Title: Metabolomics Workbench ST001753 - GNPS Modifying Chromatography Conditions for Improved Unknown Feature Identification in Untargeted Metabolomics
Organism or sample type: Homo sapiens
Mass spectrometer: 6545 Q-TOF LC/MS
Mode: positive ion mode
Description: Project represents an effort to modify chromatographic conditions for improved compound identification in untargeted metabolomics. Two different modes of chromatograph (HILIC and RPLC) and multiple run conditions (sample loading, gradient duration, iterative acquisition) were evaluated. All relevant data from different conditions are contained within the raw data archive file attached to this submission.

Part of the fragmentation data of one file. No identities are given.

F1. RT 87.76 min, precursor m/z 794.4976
86.0968[6] 146.9805[7] 184.0717[28] 543.4386[6] 544.4346[3] 635.5396[2] 667.4290[9] 726.5017[100] 727.5054[15] 735.4509[6]

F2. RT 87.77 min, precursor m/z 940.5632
689.5193[6] 707.0592[7] 723.5164[6] 813.4969[14] 824.1746[6] 872.5741[100] 873.5817[12] 873.9468[6] 894.5157[5] 940.5533[7]

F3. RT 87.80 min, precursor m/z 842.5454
104.1051[13] 184.0714[100] 185.0743[12] 245.0619[5] 586.2529[8] 702.3318[5] 796.4882[14] 808.5811[7] 824.5817[12] 825.5637[5]

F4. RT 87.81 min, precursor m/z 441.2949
69.0333[21] 86.0951[17] 154.9644[29] 159.1139[22] 175.0221[39] 261.2562[37] 285.1138[16] 365.0185[16] 369.1273[16] 441.2968[100]

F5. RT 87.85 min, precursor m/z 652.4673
146.9808[15] 184.0740[18] 267.0836[5] 279.2255[7] 347.1488[9] 515.4846[7] 528.4744[37] 613.3722[8] 614.4001[6] 652.4678[100]

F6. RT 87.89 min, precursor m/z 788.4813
86.0959[17] 184.0723[67] 518.2532[44] 519.2619[42] 533.3648[17] 652.4738[17] 711.5372[22] 756.5653[33] 770.4994[20] 788.4898[100]

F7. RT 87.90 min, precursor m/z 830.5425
59.0726[10] 164.0047[9] 184.0717[100] 546.2803[13] 685.4656[15] 771.4881[28] 784.4789[57] 785.4797[25] 797.5530[10] 812.6040[21]

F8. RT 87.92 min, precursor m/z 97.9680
54.9864[14] 55.9346[65] 56.9427[100] 56.9691[4] 70.0607[21]

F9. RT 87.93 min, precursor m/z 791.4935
91.0561[15] 184.0722[50] 356.0645[13] 521.2689[22] 522.2645[14] 650.5253[12] 651.5285[18] 664.4727[15] 723.5409[100] 745.4723[29]

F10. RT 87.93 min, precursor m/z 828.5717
184.0724[100] 185.0758[16] 186.0773[5] 388.1865[5] 500.3060[6] 559.3225[4] 643.4149[5] 672.4184[8] 810.5925[96] 811.5959[10]

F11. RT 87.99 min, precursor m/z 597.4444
98.1045[12] 184.0729[6] 201.1253[6] 301.2207[10] 317.2034[8] 319.2249[9] 339.2836[9] 379.2508[5] 524.3240[6] 597.4458[100]

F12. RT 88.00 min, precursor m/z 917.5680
86.0984[3] 568.3281[4] 790.5076[9] 791.5236[6] 848.5789[4] 849.5806[100] 850.4744[3] 850.5890[47] 853.4561[3] 917.5652[12]

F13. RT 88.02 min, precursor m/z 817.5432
86.0955[2] 111.0787[3] 184.0729[100] 185.0718[3] 690.4742[12] 713.0977[3] 749.5573[68] 750.5577[13] 799.5994[3] 799.6306[3]

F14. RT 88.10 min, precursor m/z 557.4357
95.0853[5] 127.1106[5] 159.1144[5] 163.1455[5] 201.1619[4] 276.0760[4] 516.2857[8] 521.4280[5] 539.4464[4] 557.4399[100]

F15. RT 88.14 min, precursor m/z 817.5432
74.0949[5] 145.1199[6] 147.9858[4] 184.0717[41] 185.0762[4] 690.4838[19] 749.5552[100] 750.5627[11] 799.5991[10] 817.5494[9]

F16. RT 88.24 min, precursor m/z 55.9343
55.9346[100] 56.0479[59] 56.0766[2]

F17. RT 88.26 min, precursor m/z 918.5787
71.0726[8] 667.5217[6] 791.4585[5] 791.5222[6] 816.4733[5] 817.5349[4] 850.5839[100] 851.5373[13] 851.5977[14] 918.5833[24]

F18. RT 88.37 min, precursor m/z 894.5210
86.0960[3] 643.4655[5] 753.5053[2] 767.4639[7] 768.4706[2] 826.2126[2] 826.5326[100] 827.5363[21] 894.5212[15]

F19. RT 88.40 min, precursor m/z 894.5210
109.0977[2] 142.9353[2] 643.4716[5] 767.4625[10] 826.5322[100] 827.5374[22] 894.5165[11]

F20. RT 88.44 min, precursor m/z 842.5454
184.0726[100] 285.0039[4] 775.5618[4] 782.5619[13] 783.4252[11] 783.4821[3] 808.5755[5] 824.5970[11] 824.6523[3] 833.4311[4]

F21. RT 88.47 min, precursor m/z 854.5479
146.9818[27] 184.0717[89] 388.1855[11] 571.4009[9] 695.3834[13] 709.4625[66] 710.4702[18] 808.5462[9] 836.6085[100] 837.6234[9]

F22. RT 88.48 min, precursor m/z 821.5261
86.0959[14] 146.9814[10] 184.0704[12] 638.4832[13] 639.4954[28] 694.4419[11] 753.5206[100] 754.5225[8] 762.4766[47] 763.4869[40]

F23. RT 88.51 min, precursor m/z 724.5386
86.0965[13] 146.9813[4] 542.4883[30] 665.4557[2] 666.4815[100] 724.5298[5]

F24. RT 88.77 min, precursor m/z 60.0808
43.0178[8] 44.0502[100] 45.0585[32] 45.5889[3] 60.0822[40]

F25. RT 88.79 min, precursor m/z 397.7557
86.0980[55] 95.0844[8] 124.9992[11] 162.9452[7] 163.0130[10] 166.0635[19] 181.0208[9] 293.1776[28] 319.1917[100] 320.1954[25]

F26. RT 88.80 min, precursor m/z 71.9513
42.0357[11] 44.0505[67] 55.0547[18] 55.9345[35] 56.0497[63] 57.0560[41] 71.9512[100]

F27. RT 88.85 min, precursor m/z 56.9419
41.0260[100] 41.0506[3] 56.9418[95]

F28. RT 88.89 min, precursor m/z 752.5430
86.0961[43] 146.9796[17] 184.0733[49] 542.4819[21] 595.4644[24] 666.4786[43] 693.4433[13] 719.4612[35] 725.5541[100] 726.5624[53]

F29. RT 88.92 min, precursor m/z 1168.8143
619.4708[8] 726.5619[5] 744.4694[3] 778.5340[100] 779.5372[42] 780.5375[11] 802.5345[42] 803.5425[19] 804.5358[6] 814.5255[4]

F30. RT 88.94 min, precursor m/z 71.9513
42.0338[76] 44.0506[100] 57.0563[42]

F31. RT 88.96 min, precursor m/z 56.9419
42.0339[100]

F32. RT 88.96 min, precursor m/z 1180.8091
743.4575[17] 778.4474[6] 778.5323[45] 779.4289[11] 779.5422[10] 779.7833[6] 802.5334[100] 803.5381[30] 804.5328[9] 1180.7991[6]

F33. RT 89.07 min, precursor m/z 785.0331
146.9822[28] 184.0722[100] 185.0735[35] 186.0771[25] 464.3116[25] 707.4542[31] 743.4600[25] 766.5312[97] 767.5382[50] 778.5342[24]

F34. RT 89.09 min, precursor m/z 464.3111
81.0727[4] 86.0979[61] 124.9995[14] 181.0269[11] 207.2105[9] 281.2416[5] 284.0588[9] 319.1899[4] 405.2346[31] 464.3117[100]

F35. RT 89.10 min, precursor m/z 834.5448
184.0727[45] 185.0785[12] 294.1105[11] 502.3240[20] 526.3259[14] 529.7816[13] 689.4985[18] 707.4624[11] 766.5317[100] 767.5255[32]

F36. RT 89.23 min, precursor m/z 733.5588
184.0727[100] 185.0769[13] 186.0775[2] 385.2732[2] 733.5568[47]

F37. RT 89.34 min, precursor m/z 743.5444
86.0966[5] 125.0017[2] 146.9815[4] 184.0726[100] 571.4697[7] 695.4591[14] 696.4646[5] 732.5530[42] 733.5568[17] 743.5338[4]

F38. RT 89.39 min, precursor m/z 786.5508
146.9812[28] 184.0722[71] 185.0762[12] 186.0765[29] 478.3305[15] 502.3247[17] 503.3260[13] 727.4648[18] 754.5324[23] 786.5587[100]

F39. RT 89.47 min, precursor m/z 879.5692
184.0722[17] 629.4350[2] 650.5801[2] 695.6166[2] 696.5011[10] 734.5391[2] 793.5592[3] 820.4984[20] 820.5677[11] 879.5696[100]

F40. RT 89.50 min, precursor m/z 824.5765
184.0705[26] 405.3009[17] 478.3354[32] 481.3392[16] 648.4984[22] 732.8502[15] 756.5322[33] 792.6026[13] 796.5737[14] 824.5814[100]

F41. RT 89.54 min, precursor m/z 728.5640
184.0723[100] 466.3289[10]

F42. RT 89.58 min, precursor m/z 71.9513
57.0590[59] 70.0641[100]

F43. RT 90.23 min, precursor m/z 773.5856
86.0959[3] 104.1073[4] 184.0722[100] 185.0755[14] 773.5854[49]

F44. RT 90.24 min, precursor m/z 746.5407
81.0691[7] 86.0977[10] 120.9665[5] 164.0066[11] 184.0726[100] 184.2319[6] 185.0755[8] 280.2679[5] 481.2432[8] 703.4680[24]

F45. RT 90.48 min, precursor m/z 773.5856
86.0958[3] 184.0722[100] 185.0757[15] 385.2727[12] 390.2758[6] 520.3372[4] 773.5872[59]

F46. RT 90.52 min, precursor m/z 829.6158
86.0972[27] 184.0728[99] 185.0716[19] 478.3323[15] 502.3286[12] 646.5551[14] 647.5068[16] 762.4926[11] 771.4888[50] 829.6236[100]

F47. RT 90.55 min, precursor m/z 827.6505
184.0702[100] 548.2714[54] 615.5270[20] 616.2592[45] 645.4672[9] 769.4797[13] 795.5590[20] 827.6603[39]

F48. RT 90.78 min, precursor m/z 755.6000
184.0754[31] 572.5322[20] 612.5352[8] 613.5522[8] 614.5472[44] 615.5203[15] 696.5286[50] 697.5189[9] 697.5480[8] 755.5985[100]

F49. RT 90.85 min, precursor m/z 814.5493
120.9660[7] 164.0072[18] 184.0717[26] 185.0746[7] 631.4974[5] 651.5336[4] 673.5184[17] 755.4955[5] 771.4897[14] 814.5394[100]

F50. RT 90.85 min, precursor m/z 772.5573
69.0700[6] 71.0728[5] 120.9670[6] 145.9971[8] 146.9807[8] 164.0062[9] 184.0719[100] 729.4781[15] 760.5789[6] 762.5972[8]

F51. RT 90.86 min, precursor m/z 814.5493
164.0077[5] 184.0734[31] 185.0734[12] 186.0764[5] 505.3428[4] 673.5135[20] 674.5132[4] 755.4893[5] 771.4913[12] 814.5402[100]

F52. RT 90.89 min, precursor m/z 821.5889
86.0949[5] 104.1075[5] 184.0718[100] 185.0774[8] 490.3629[7] 528.3400[3] 578.5182[6] 612.5387[5] 762.5139[8] 821.5918[33]

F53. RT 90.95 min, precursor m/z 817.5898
60.0814[12] 184.0720[100] 611.5363[5] 653.4610[4] 701.2842[3] 758.5203[16] 813.5009[4] 817.5899[71]

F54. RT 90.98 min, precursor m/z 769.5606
44.0494[3] 97.0987[2] 184.0721[100] 185.0760[2] 341.3018[4] 342.3039[9] 627.5285[5] 628.5370[91] 629.5362[6]

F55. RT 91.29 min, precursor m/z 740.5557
65.9972[16] 83.0856[100] 119.0839[40] 157.1194[23] 363.2867[67] 410.2074[46] 432.2791[44] 681.4630[22] 693.4160[41] 740.5637[61]

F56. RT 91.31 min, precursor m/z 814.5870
184.0722[100] 185.0755[16] 186.0737[14] 502.3275[23] 503.3304[5] 506.3597[7] 507.3564[3] 508.3591[4] 672.4244[4] 767.5659[4]

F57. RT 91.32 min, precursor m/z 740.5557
57.0703[88] 96.9864[67] 329.3224[68] 337.2686[100] 363.2835[80] 365.1853[46] 432.7900[67] 506.3529[45] 599.5496[74] 740.5488[85]

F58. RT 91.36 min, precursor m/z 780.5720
155.0689[16] 184.0723[31] 387.2787[13] 388.2821[13] 389.2725[12] 597.4807[20] 639.5532[15] 721.5094[38] 722.5181[14] 780.5751[100]

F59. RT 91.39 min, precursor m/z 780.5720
86.0983[7] 118.1203[7] 146.9821[12] 386.2722[9] 393.2918[8] 639.5214[11] 639.5552[13] 719.5345[8] 721.5070[23] 780.5773[100]

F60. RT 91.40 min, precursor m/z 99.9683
58.0304[100] 58.0584[3] 71.9298[74] 72.0792[79] 72.9362[51]
